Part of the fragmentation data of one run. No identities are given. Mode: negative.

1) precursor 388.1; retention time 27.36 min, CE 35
strong (>30%): 134.0
medium (5-30%): 342.3 370.0 328.2 343.6 352.2
weak (<5%): 344.2 282.4 298.4 296.6 252.9 328.9 139.2 283.2 265.0 350.0

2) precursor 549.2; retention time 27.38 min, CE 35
strong (>30%): 503.0
medium (5-30%): 513.2 530.9 489.8 510.8 424.7 503.9
weak (<5%): 387.4 540.1 267.3 341.1 531.5 528.8 465.8 253.7 396.2

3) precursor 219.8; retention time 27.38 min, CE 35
strong (>30%): 201.9 173.0
medium (5-30%): 89.0 92.2 87.9 118.1 201.2 219.9
weak (<5%): 175.9 131.9 147.1 175.1 191.2 187.1 171.7 116.9 145.3 189.0 182.9 204.8

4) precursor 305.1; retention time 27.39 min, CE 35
strong (>30%): 209.0 287.2 269.0 261.0 179.2
medium (5-30%): 125.1 147.0 100.9 268.1 271.1 259.1 174.7 118.9 221.1 274.7 131.0 247.2 233.0 235.0 113.0 182.7 267.2 88.9 215.9 159.3 237.1
weak (<5%): 115.0 173.0 239.2 187.2 143.3

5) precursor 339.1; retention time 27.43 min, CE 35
strong (>30%): 239.2
weak (<5%): 295.1 320.6 303.4 241.2 318.2 305.2 248.9 321.4 279.2 322.1

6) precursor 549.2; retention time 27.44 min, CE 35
strong (>30%): 503.0
medium (5-30%): 483.4 440.7 477.2 489.2 278.2 517.1 430.4 518.3
weak (<5%): 340.9 513.3 443.0 493.2 332.0 457.1 512.4 458.4 431.1 486.1 177.0 459.3 460.9 475.9 453.2 195.1

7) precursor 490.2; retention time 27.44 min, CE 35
strong (>30%): 431.2
weak (<5%): 473.7 454.2 446.2 444.1 377.4 390.9 472.1 375.0 423.0

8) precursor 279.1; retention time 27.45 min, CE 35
strong (>30%): 233.0 100.8 235.0 117.0 261.1 98.8 262.0
medium (5-30%): 143.0 88.8 178.9 136.2 207.4 131.2 249.0 130.5 189.0 259.1 244.0 99.9 253.0 203.1 118.9 95.1 205.0 112.9 106.8 158.8
weak (<5%): 149.0 160.9 83.1

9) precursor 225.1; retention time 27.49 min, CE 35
strong (>30%): 179.0
medium (5-30%): 181.1 207.0
weak (<5%): 152.9 205.1 165.1

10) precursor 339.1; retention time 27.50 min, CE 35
strong (>30%): 239.1
weak (<5%): 292.9 321.3 241.3

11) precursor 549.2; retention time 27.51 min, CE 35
strong (>30%): 502.9
medium (5-30%): 279.2 443.0 513.1 506.2 459.4 348.2 477.8 515.2 379.6
weak (<5%): 323.1 513.8 505.2 425.1 462.0 429.3 486.3 461.1 503.6 531.4

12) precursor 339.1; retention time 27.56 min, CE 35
strong (>30%): 239.1
weak (<5%): 321.2 237.1 295.1 241.0

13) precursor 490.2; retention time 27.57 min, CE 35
strong (>30%): 431.2
medium (5-30%): 443.9
weak (<5%): 447.1 448.0 401.2 453.3 444.7 467.6 445.9 461.7 419.1 460.4 391.2 454.0 399.9 356.2

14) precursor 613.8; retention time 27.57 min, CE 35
strong (>30%): 595.1 567.1 533.4
medium (5-30%): 577.1 583.1 595.9 515.4 485.6 605.1 577.9 546.0

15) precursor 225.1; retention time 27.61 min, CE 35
strong (>30%): 179.0
medium (5-30%): 181.1 207.1
weak (<5%): 205.1 153.0 224.9

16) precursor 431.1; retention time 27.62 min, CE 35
strong (>30%): 251.0 413.2 387.2 302.2 395.0 305.1
medium (5-30%): 161.0 393.3 179.1 371.1 249.2 340.3 412.5 357.0 414.5 335.0 287.2 338.9 262.9 276.6 355.0 297.3 301.3 218.4 346.8 341.4 315.1 353.3
weak (<5%): 373.3 127.9 402.9 239.1 366.1 257.1 151.1 233.2

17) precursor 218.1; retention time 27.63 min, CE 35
strong (>30%): 87.9
medium (5-30%): 146.1
weak (<5%): 200.1 202.9 188.3 140.0 187.6 173.9 179.9 184.1 204.0

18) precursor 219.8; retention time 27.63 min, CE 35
strong (>30%): 201.9
medium (5-30%): 201.1 118.1 172.9 89.0 88.0 176.0 173.9 146.1 175.2 219.8 190.1
weak (<5%): 90.1 203.1 140.8 185.0 57.5 204.9 186.9 132.0 171.9 177.8 83.1 120.1 189.1 146.9 192.3 181.8

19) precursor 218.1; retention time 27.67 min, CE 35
strong (>30%): 88.0
medium (5-30%): 146.0
weak (<5%): 183.0 202.9 174.1 173.4 200.0 179.8 182.0

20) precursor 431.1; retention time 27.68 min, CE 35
strong (>30%): 251.1 387.1 179.1 385.2 233.1 395.2 304.9 413.0 161.3 371.0 341.2
medium (5-30%): 302.1 239.0 277.1 306.2 221.3 269.1 393.0 311.1 401.5 249.8 281.0 307.2 163.2 311.9 272.2 177.1 190.1 267.1 369.4 343.0 205.0 263.2 411.2 347.2 315.1

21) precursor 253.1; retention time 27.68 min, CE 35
strong (>30%): 207.0 209.0
medium (5-30%): 221.0 161.0 225.0 234.9 143.1 124.0 233.1
weak (<5%): 162.6 193.2 149.1 222.1 126.9 211.1 216.0 178.8 214.9 223.1 112.1 141.0 210.0 138.8 89.0

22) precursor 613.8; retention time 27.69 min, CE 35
strong (>30%): 570.4 499.7 516.8 567.3 253.3 539.1 553.2 451.3 567.9 499.0 495.4 457.0
medium (5-30%): 553.9 513.8 583.2 595.1 483.1 439.4 526.1 518.3 559.3 385.5 449.9 466.8 307.2 578.3 576.3 481.5

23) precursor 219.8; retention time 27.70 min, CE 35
strong (>30%): 201.9
medium (5-30%): 118.0 87.9 173.0 161.8
weak (<5%): 186.9 192.0 148.0 177.2 175.0 132.1 89.0 128.1 90.0 147.0 156.9 219.8 189.2 178.2 146.1 120.8 204.8 101.0 172.1

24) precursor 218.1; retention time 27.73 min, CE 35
strong (>30%): 88.0
medium (5-30%): 146.0
weak (<5%): 202.8 200.0 174.1 179.9 70.9 182.9

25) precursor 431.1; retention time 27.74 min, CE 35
strong (>30%): 251.1
medium (5-30%): 347.2 395.1 233.0 413.3 387.3 277.1 340.6 291.2 311.0 390.9 207.1 160.9 387.9 371.4 178.9 341.3 276.1 304.9 401.4 286.4
weak (<5%): 302.9 335.2 327.5 188.7 343.2 263.1 195.1 301.1 296.1 411.2 164.6 299.3 358.2 231.8 279.4

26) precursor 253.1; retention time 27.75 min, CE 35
strong (>30%): 207.0 221.0 209.1 161.0 235.0
medium (5-30%): 204.9 124.2 100.8 181.8 112.9 233.4 197.0 216.8 131.0 193.1 230.5 210.2 126.1 236.0 238.2 86.8
weak (<5%): 212.8 181.1 175.0 224.6 143.1 125.2 195.0

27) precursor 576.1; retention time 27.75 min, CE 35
strong (>30%): 337.2 533.3 224.8 422.1 447.1 465.1 531.1 532.3
medium (5-30%): 449.4 336.1 556.2 466.3 558.0 499.4 486.2 390.0 488.0 464.1 364.5 545.0 433.3 315.3 534.2 485.4 307.2 475.0 529.7 335.0 540.3 413.4
weak (<5%): 460.6 440.2 416.3

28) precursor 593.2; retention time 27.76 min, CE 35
strong (>30%): 563.2 557.0 467.3 305.1 548.3 503.2
medium (5-30%): 574.9 496.9 472.9 439.2 463.1 477.2 466.3 418.8 533.9 508.9 535.4 358.1 221.2 178.9 468.4

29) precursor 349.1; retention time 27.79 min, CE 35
strong (>30%): 223.1 125.0
medium (5-30%): 313.2 304.9 306.1
weak (<5%): 321.0 259.1 314.1 331.3 277.3 202.9 319.0 234.1 229.0 218.0 312.1 317.1 217.3 332.0 261.0 251.9

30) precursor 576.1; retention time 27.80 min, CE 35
strong (>30%): 533.3 465.4 447.1 443.2 337.1 225.2
medium (5-30%): 464.2 408.3 557.8 456.1 466.3 336.2 425.0 390.2 413.2 540.2 383.9 530.3 414.4 378.0 549.7 318.0 487.7 404.1 539.5 226.2 267.2 473.8 294.2 284.1 513.3 483.7
weak (<5%): 364.6

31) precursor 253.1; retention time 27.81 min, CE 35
strong (>30%): 207.0 208.9
medium (5-30%): 221.0 235.1 236.4 178.9 193.3 130.9 101.0 241.0 97.1 225.1 233.3 217.7 139.1
weak (<5%): 160.7 215.0 223.2 210.1 125.2 147.0 106.9 117.0

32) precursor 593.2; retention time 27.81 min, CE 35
strong (>30%): 575.3 563.3 305.2 548.3 520.1 514.8
medium (5-30%): 280.5 458.0 467.2 503.5 431.6 334.1 473.5 331.3 562.2 250.9 557.4 546.9 218.2 556.2 359.3 395.3

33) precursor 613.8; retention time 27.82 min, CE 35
strong (>30%): 570.4 596.3
medium (5-30%): 414.5 595.2 577.1 597.2 511.3 407.5 397.2 539.8 551.6 251.7 466.3 567.0 553.2 521.0 436.9 396.2 600.2 569.1 567.8 484.7 433.1 283.5
weak (<5%): 535.9 590.4 517.4 525.9 361.1 523.2 537.5

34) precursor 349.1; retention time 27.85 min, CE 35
strong (>30%): 223.1 125.0
weak (<5%): 321.1 314.2 305.1 303.0 326.6 313.2 311.1 215.0 203.0 334.3 312.6 243.3 288.1 249.2 269.2 277.2

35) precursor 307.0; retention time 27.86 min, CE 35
strong (>30%): 271.0
weak (<5%): 261.1 288.8 179.0 207.0 247.0 262.3 205.0

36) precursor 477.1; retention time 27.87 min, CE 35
strong (>30%): 431.0 458.9 432.5 343.1
medium (5-30%): 401.5 433.6 455.7 404.4 349.2 279.0 459.6 314.9 449.3 283.2 370.9 413.3 320.3 386.4 387.3 227.7 437.8 399.1 393.4
weak (<5%): 357.0 303.2 430.4

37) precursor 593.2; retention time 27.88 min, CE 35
strong (>30%): 557.2 473.0 506.0 502.5 576.1 425.3 547.0 352.2 179.0 341.2 431.4 555.2 250.8 298.0 395.1 413.3 563.4
medium (5-30%): 534.0 241.2 268.0 549.5 221.2 411.3 503.2 592.9 535.1 412.5 344.2 504.1 467.1 237.0

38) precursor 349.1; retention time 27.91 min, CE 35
strong (>30%): 223.0 124.9
weak (<5%): 330.9 235.1 317.1 117.0 303.5 276.2 259.1 313.3 314.0 213.1 334.8

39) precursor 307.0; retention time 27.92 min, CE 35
strong (>30%): 271.0
weak (<5%): 269.2 206.9 288.1 261.1 289.2 181.1 99.0

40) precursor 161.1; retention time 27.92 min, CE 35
strong (>30%): 128.9 130.9
medium (5-30%): 96.9 88.9 100.9 143.0 84.9 112.9 73.0 133.0 70.9 58.9 82.9
weak (<5%): 99.0 87.0 116.8 80.8 115.0 124.8 102.9 132.4

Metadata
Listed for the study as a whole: food metagenome, blank sample
Instrument: LTQ-FT (Thermo Fisher Scientific)
Sample: food: Bread; organism: food metagenome
Data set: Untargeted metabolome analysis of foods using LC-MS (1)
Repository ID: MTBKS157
